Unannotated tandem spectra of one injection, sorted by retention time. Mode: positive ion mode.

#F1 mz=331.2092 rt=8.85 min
strong (>30%): 331.205 195.096 181.082 219.135
medium (5-30%): 225.085 212.948 111.041 241.010 272.127 127.040 135.115 147.113 178.015 222.079

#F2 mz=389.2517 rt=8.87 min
strong (>30%): 389.251
medium (5-30%): 387.296 205.113 249.978 179.100 202.139 274.123 112.987 250.208 375.285 107.083 113.091 201.045 193.122

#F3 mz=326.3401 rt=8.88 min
strong (>30%): 256.256 255.121 136.121 183.066 98.978 155.054 94.074 168.175 239.092 285.304 285.166 123.114 172.987 284.162

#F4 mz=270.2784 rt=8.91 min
strong (>30%): 270.277 239.159 96.994 100.990 142.078 187.100 151.069 167.855 106.064 171.104 195.026 180.140 268.139 195.101

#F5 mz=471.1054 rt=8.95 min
strong (>30%): 172.115 116.050 438.793 251.153 468.816 286.314 111.116 125.131 264.119 362.172 207.126
medium (5-30%): 468.337 167.075 379.316

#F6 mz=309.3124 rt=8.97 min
strong (>30%): 142.075 109.099 144.984 180.070 240.275 270.271 101.062 123.078 111.078 173.060 112.115 205.021 218.869 181.095

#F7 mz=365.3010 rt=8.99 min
strong (>30%): 179.139 110.061 172.129 286.094 177.086 107.089 109.063 144.139 158.958 174.090 266.066 292.199 141.054 149.031

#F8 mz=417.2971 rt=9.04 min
strong (>30%): 385.270 417.294 209.243 355.230 383.289 305.132 329.195 335.264 372.248 307.152 236.128 373.297 109.099 144.035

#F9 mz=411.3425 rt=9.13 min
strong (>30%): 411.343
medium (5-30%): 109.101 183.058 116.054 171.015 222.117 195.129 151.072 165.086 173.128 338.332 113.059 233.152 111.089

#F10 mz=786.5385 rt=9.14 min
strong (>30%): 477.316 786.537 478.319
medium (5-30%): 335.217 438.494 333.159 447.326 393.322 157.126 360.257 482.961 335.173 599.323 275.125

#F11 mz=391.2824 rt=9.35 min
strong (>30%): 149.022 389.253
medium (5-30%): 389.298 150.023 193.083 182.053 123.043 138.053 196.054 123.116 277.160 207.087 262.173 164.078

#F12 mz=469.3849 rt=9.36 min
strong (>30%): 469.384
medium (5-30%): 467.307 450.419 149.067 152.146 135.115
weak (<5%): 451.434 208.096 121.061 456.529 116.052 179.179 128.144 333.121

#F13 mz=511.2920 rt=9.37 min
strong (>30%): 511.291 508.555 508.337 151.145 509.370 209.116 491.470 156.068 508.325 138.141 493.559 127.073 190.035 136.111

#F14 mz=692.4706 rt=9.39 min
strong (>30%): 692.468 360.319 632.437
medium (5-30%): 633.449 689.512 226.948 610.475 284.149 499.345 610.461 689.371 438.511 439.500 165.926

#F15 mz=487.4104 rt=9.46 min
strong (>30%): 487.408
medium (5-30%): 485.398 375.203 158.962 319.139
weak (<5%): 328.238 376.201 320.798 123.047 361.279 484.415 137.123 178.083 484.489

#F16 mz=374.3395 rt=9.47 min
strong (>30%): 150.089 374.344
medium (5-30%): 132.079 105.068 133.093 200.044 134.092 151.089 162.095 123.038 259.126 239.054 289.273 151.118

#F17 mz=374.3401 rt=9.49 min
strong (>30%): 150.090
medium (5-30%): 132.078 374.343 317.195 151.093 372.184 262.153 313.187 203.102 259.165 249.098 323.146 111.081 117.053

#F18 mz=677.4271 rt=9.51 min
strong (>30%): 677.425 239.091
medium (5-30%): 675.494 466.540 353.155 674.462 237.069 286.304 307.154 320.149 551.333 279.087 381.323 297.092

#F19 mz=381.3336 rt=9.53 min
strong (>30%): 158.153 159.157 379.206 381.337 249.104 276.166 308.150 111.043 294.172 151.145 212.132 235.129 105.068 137.093

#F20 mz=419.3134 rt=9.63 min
strong (>30%): 149.022
medium (5-30%): 417.210 417.242 417.282 417.335 102.067 207.061 263.198 130.118 292.138 177.166 371.242 295.085 229.113

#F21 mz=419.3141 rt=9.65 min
strong (>30%): 149.021 417.294 417.234
medium (5-30%): 212.060 111.041 416.227 417.263 135.115 330.247 359.210 193.084 287.139 307.155 207.135

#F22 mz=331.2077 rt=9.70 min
strong (>30%): 331.206
medium (5-30%): 329.181 146.069 127.073 119.081 215.142 123.115 220.979 163.067 124.038 216.109 221.011 301.377
weak (<5%): 315.151

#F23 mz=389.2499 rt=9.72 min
strong (>30%): 389.247
medium (5-30%): 387.185 149.019 300.189 151.152 290.151 163.074 131.043 273.002 333.192 155.993 151.076 115.069 331.205

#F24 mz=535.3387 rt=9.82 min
strong (>30%): 533.377 533.342 158.967 139.079 533.476 473.341 478.536 477.344 535.340 533.446 124.120 219.176 382.190 349.230

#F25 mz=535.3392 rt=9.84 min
strong (>30%): 533.326 533.373 532.380 533.412 282.307 520.582 234.961 532.349 139.149 337.919 193.081 474.342 295.160 375.180

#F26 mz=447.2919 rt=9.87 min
strong (>30%): 447.287
medium (5-30%): 445.277 445.349 445.341 333.267 362.142 227.042 188.992 140.127 149.063 409.252 125.056 263.175 419.873

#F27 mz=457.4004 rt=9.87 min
strong (>30%): 457.397 371.240 137.056 455.322 121.071 104.024 424.757 454.529 335.312 387.216 393.194 291.088 123.043 431.453

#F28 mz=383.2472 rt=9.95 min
strong (>30%): 315.207 340.356 317.208
medium (5-30%): 342.219 259.145 316.214 343.222 245.128 161.043 318.207 130.968 233.106 175.051 341.359

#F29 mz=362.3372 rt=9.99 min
strong (>30%): 111.084 121.101 331.347 277.187 232.144 268.256 272.165 237.178 158.991 249.129 97.062 250.818 275.115 207.092

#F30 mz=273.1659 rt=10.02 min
strong (>30%): 273.164 181.008 271.327 271.216
medium (5-30%): 212.012 127.110

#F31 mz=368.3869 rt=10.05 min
strong (>30%): 116.108 368.390 195.143
medium (5-30%): 193.083 300.147 151.094 144.138 282.303 138.055 251.233 284.295 214.062 366.199 137.128

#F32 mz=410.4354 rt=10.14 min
strong (>30%): 158.151 410.434
medium (5-30%): 159.153 123.117 219.102 109.101 257.124 141.144 151.111 123.038 144.142 273.138 394.225 265.100

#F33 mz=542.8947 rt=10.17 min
strong (>30%): 542.893
medium (5-30%): 540.600 541.337 539.436 540.428 293.227 539.588 193.124 540.871 137.055 495.401 209.073 415.387 527.497

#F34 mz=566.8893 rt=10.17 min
strong (>30%): 226.948
medium (5-30%): 564.365 563.370 565.359 282.309 158.963 228.947 284.294 564.595 123.041 108.086 378.270 155.105 385.215

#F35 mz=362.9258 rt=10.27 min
strong (>30%): 361.266 158.964 361.230
medium (5-30%): 219.096 360.211 305.203 233.113 188.992 226.948 249.182 199.083 295.099 165.089 277.163

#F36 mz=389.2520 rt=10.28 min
strong (>30%): 389.247 387.230
medium (5-30%): 331.180 121.062 190.945 387.282 108.053 94.072 149.027 362.369 131.957 184.978 319.232 194.124

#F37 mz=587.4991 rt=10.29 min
strong (>30%): 587.500 585.484
medium (5-30%): 499.481 569.484 584.393 500.490 584.499 583.873 570.494 517.370 249.176 471.433 174.945 359.333

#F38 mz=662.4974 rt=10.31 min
strong (>30%): 662.495 659.527 226.950 593.335
medium (5-30%): 660.515 362.923 251.123 547.386 627.919 275.149 421.266 473.423 309.182 99.083

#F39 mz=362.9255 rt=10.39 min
strong (>30%): 361.268 361.228 158.962
medium (5-30%): 352.136 361.321 223.106 249.115 305.176 303.186 226.950 294.155 317.247 306.269 97.058

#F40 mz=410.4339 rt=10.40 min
strong (>30%): 410.433 158.153
medium (5-30%): 159.156 195.109 123.038 126.923 375.122 395.205 335.340 124.080 163.072 163.149 235.132 267.129

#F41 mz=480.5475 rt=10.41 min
strong (>30%): 480.548
medium (5-30%): 449.239 436.483 282.314 477.315 293.132 228.265 109.098 392.259
weak (<5%): 169.040 464.480 309.377 365.193 464.284

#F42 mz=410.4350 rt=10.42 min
strong (>30%): 158.152 410.433
medium (5-30%): 172.166 297.092 154.125 158.966 309.203 407.196 391.267 160.145 80.912 205.121 301.136 159.155

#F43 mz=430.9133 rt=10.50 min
strong (>30%): 226.950 158.962 429.260
medium (5-30%): 429.334 331.145 182.128 122.058 275.129 324.203 165.051 398.077 295.135 391.295 90.975

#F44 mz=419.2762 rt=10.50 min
strong (>30%): 419.273
medium (5-30%): 417.287 417.257 357.194 294.280 401.304 417.203 149.131 171.064 273.218 291.157 403.184 114.961 165.097

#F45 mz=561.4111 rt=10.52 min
strong (>30%): 561.408 449.285 559.503
medium (5-30%): 450.291 559.386 501.469 319.151 295.078 559.331 445.388 531.810 443.249 558.501 193.049

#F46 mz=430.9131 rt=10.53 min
strong (>30%): 158.959 226.950 372.290 193.052 387.246 333.154 303.178
medium (5-30%): 273.217 329.195 305.243 169.079 278.148 220.061 311.306

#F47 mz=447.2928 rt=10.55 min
strong (>30%): 447.290
medium (5-30%): 445.325 445.272 445.356 203.105 445.214 445.341 254.139 290.152 108.078 361.280 107.977 236.098 265.142

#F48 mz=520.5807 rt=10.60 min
strong (>30%): 520.579
medium (5-30%): 518.557 518.431 518.385 518.331 269.180 271.319 237.145 254.278 517.370 207.128 153.048 333.162
weak (<5%): 151.038

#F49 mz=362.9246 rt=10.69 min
strong (>30%): 361.268 361.235 158.963
medium (5-30%): 263.091 305.165 265.142 226.951 259.142 147.038 123.042 178.054 361.349 267.132 287.149

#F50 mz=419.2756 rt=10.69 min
strong (>30%): 419.274
medium (5-30%): 271.175 376.168 130.154 137.100 417.327 417.252 133.063 374.949 146.981 169.087 177.123 180.107 295.170

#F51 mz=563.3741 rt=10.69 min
strong (>30%): 563.371 226.949 158.963 561.430
medium (5-30%): 282.318 561.331 561.419 319.189 560.525 561.362 291.166 528.391 561.492 272.300

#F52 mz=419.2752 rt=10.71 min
strong (>30%): 419.270
medium (5-30%): 193.077 417.241 401.293 417.338 417.300 262.946 403.318 283.125 337.202 205.078 235.119 127.044 209.105

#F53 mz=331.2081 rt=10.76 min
strong (>30%): 331.207
medium (5-30%): 329.197 247.768 271.153 103.020 207.139 109.066 163.073 233.117 273.162 107.086 165.090 205.073 316.176

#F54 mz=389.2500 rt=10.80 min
strong (>30%): 389.250
medium (5-30%): 387.243 344.215 255.156 273.165 261.119 329.184 327.245 237.147 304.159 173.128 293.088 386.263 123.043

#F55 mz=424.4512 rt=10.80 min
strong (>30%): 424.449 172.165
medium (5-30%): 422.310 422.429 107.962 342.107 228.237 173.163 181.151 240.197 296.217 311.201 163.106 202.051

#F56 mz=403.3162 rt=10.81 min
strong (>30%): 329.187 401.265 355.206 122.102 303.177 331.206 103.042 135.037 401.250 179.070 291.146 277.140 343.138 249.179

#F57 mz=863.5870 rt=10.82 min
strong (>30%): 863.583 861.573
medium (5-30%): 396.418 860.584 325.087 495.568 801.550 307.078 591.377 381.147 155.075 351.106 589.423 236.173

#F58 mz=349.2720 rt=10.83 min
strong (>30%): 179.139 347.275 175.158 147.117 109.100 273.125 179.168 349.277 185.085 237.098 263.155 194.123
medium (5-30%): 121.103 131.089

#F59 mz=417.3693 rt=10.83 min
strong (>30%): 415.273 293.133 193.076 208.133 307.177 182.151 216.918 342.286 263.159 277.138 402.308 415.459
medium (5-30%): 371.244 216.203

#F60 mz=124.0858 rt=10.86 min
strong (>30%): 107.068 106.063 92.048 82.007
medium (5-30%): 122.097

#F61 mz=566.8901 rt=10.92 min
strong (>30%): 226.948 564.373 158.963 565.341
medium (5-30%): 563.378 465.523 268.296 377.231 227.948 171.143 565.387 103.052 163.145 393.258

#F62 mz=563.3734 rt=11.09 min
strong (>30%): 563.376 226.948 158.962
medium (5-30%): 561.353 282.314 561.465 560.373 561.408 489.271 261.145 423.412 537.488 560.529 561.516

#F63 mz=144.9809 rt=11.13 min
strong (>30%): 103.953 121.961 133.962 131.962 123.964
medium (5-30%): 105.956 132.962 121.994 132.069

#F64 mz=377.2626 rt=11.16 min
strong (>30%): 375.240 193.085 107.969 357.224 139.072 317.210 246.182 194.096 304.198 291.160 360.221 345.221 152.067 177.044

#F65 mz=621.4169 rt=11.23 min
strong (>30%): 621.419 619.352 226.948 619.399 619.482
medium (5-30%): 618.438 619.297 477.297 282.318 284.291 331.232 191.069 305.212 313.220

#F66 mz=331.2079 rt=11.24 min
strong (>30%): 331.206
medium (5-30%): 173.099 193.058 329.195 193.080 289.186 318.199 123.076 235.945 273.168
weak (<5%): 241.121 150.991 229.101 197.114

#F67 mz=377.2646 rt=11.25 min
strong (>30%): 375.239 377.263 206.126 317.217 157.060 357.179 163.147 133.059 319.171 107.969 123.042 165.087 289.251 375.177

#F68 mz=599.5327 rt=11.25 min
strong (>30%): 599.532
medium (5-30%): 597.521 492.540 597.401 226.947 305.216 493.550 596.634 543.452 282.312 539.401 597.352 503.350 596.383

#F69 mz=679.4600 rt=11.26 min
strong (>30%): 679.459 677.440
medium (5-30%): 270.972 239.052 564.392 226.948 677.537 410.417 611.351 194.088 607.391 111.116 432.285 663.447

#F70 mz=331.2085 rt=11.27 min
strong (>30%): 331.208
medium (5-30%): 240.264 134.029 253.043 329.199 285.159 131.080 260.229 266.703 273.152 274.166 231.096 315.170 238.249

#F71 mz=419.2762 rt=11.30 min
strong (>30%): 419.272 416.424 417.422 417.245
medium (5-30%): 294.135 417.371 361.230 158.974 291.190 417.293 401.299 373.301 235.133 126.128

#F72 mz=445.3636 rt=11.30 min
strong (>30%): 445.363 385.263 443.346 401.255
medium (5-30%): 309.132 317.187 238.212 317.212 332.166 387.290 330.142 336.190 331.225 367.170

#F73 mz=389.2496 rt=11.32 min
strong (>30%): 389.247
medium (5-30%): 387.233 188.984 331.190 287.155 369.215 112.989 192.080 340.206 315.188 115.994 209.079 239.027 319.222

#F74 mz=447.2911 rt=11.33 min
strong (>30%): 447.290
medium (5-30%): 445.363 445.313 445.254 305.132 193.078 263.162 259.158 279.198 311.158 445.259 444.305 343.112 237.160

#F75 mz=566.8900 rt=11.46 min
strong (>30%): 226.949
medium (5-30%): 158.963 564.376 254.284 464.520 565.337 563.376 465.533 324.318 296.331 565.374 510.560 466.528 548.187

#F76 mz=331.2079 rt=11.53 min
strong (>30%): 331.208
medium (5-30%): 201.045 173.099 329.195 270.108 179.070 119.085 311.166 273.155 275.156 165.046 290.722 204.139 261.123

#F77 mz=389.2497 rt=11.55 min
strong (>30%): 389.248
medium (5-30%): 179.064 387.232
weak (<5%): 134.098 240.165 263.139 231.134 154.842 165.086 250.134 261.099 225.807 148.118 205.996

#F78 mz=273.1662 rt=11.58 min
strong (>30%): 273.163 205.088 145.984 211.129 133.069 151.056 107.089 186.120 225.851
medium (5-30%): 187.124 175.025 212.223
weak (<5%): 161.029

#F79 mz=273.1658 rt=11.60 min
strong (>30%): 273.164 254.101 161.129 171.104 176.144 212.144 172.098 185.116 132.078
medium (5-30%): 198.123 201.107 95.121 94.981 184.112

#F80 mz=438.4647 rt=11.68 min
strong (>30%): 438.465 212.199 436.441
medium (5-30%): 436.246 436.283 371.172 296.290 135.049 267.884 193.079 200.204 137.078 321.255 245.080

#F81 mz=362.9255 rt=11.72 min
strong (>30%): 361.270 158.962 361.223
medium (5-30%): 123.039 293.133 226.951 244.150 164.865 193.091 361.374 291.151 177.084 217.124 303.229

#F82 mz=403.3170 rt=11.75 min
strong (>30%): 331.211 401.254 163.067 401.302 403.315 235.137 273.160 193.086 241.046 181.044 339.189 121.094 331.155 334.277

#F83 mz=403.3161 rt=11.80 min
strong (>30%): 403.319 255.157 231.152 263.128 401.279 337.164 133.025 175.075 317.172 139.075 177.074 385.229
medium (5-30%): 134.097 142.157

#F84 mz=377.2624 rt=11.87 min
strong (>30%): 375.231 375.330 218.748 289.182 319.214 311.113 317.154 242.033 205.120 121.064 177.165 249.198 263.175 177.086

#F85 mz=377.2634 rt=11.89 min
strong (>30%): 375.242 377.260 193.080 319.192 206.095 107.966 174.948 203.114 277.141 278.184 206.115 249.107 275.166 181.079

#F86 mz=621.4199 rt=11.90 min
strong (>30%): 621.412
medium (5-30%): 619.369 619.389 226.952 619.290 282.337 137.133 619.512 528.054 311.300 619.687 279.156 266.984 242.285

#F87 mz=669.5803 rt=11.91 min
strong (>30%): 226.954 489.277 600.534 667.435 611.401 304.160 441.287 667.560 653.599 391.311 667.613 341.195 666.446 193.077

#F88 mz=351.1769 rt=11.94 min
strong (>30%): 349.179 283.152 291.244 223.118 179.110 233.124 281.177 149.096 162.085 105.064 331.212 124.080 161.124 181.076

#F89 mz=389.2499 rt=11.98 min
strong (>30%): 389.247
medium (5-30%): 387.223 333.205 321.145
weak (<5%): 275.130 387.305 261.148 290.107 303.191 342.180 322.159 191.063 192.066 219.058

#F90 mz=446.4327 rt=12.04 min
strong (>30%): 446.436 226.951
medium (5-30%): 333.206 385.241 407.267 237.135 430.265 255.144 175.958 172.044 379.241 234.127 444.438 106.946

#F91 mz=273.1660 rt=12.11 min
strong (>30%): 273.166 149.096 186.129 187.884 200.133 207.034 135.104 135.056 179.136 211.126 215.034 248.118 145.072
medium (5-30%): 111.039

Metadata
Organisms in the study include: Acropora, Porites
Instrument: maXis
Preparation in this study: Tissue discs extracted in 70% methanol/30% water; Bruker maXis qTOF, water-acetonitrile gradient with 0.1% formic acid, 0.5 ml/min, positive mode data-dependent MS/MS.
Run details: transect sample: A; material: coral or algae tissue disc; method: maXis qTOF positive mode; extract: 70% methanol; setting: Millennium island
Title: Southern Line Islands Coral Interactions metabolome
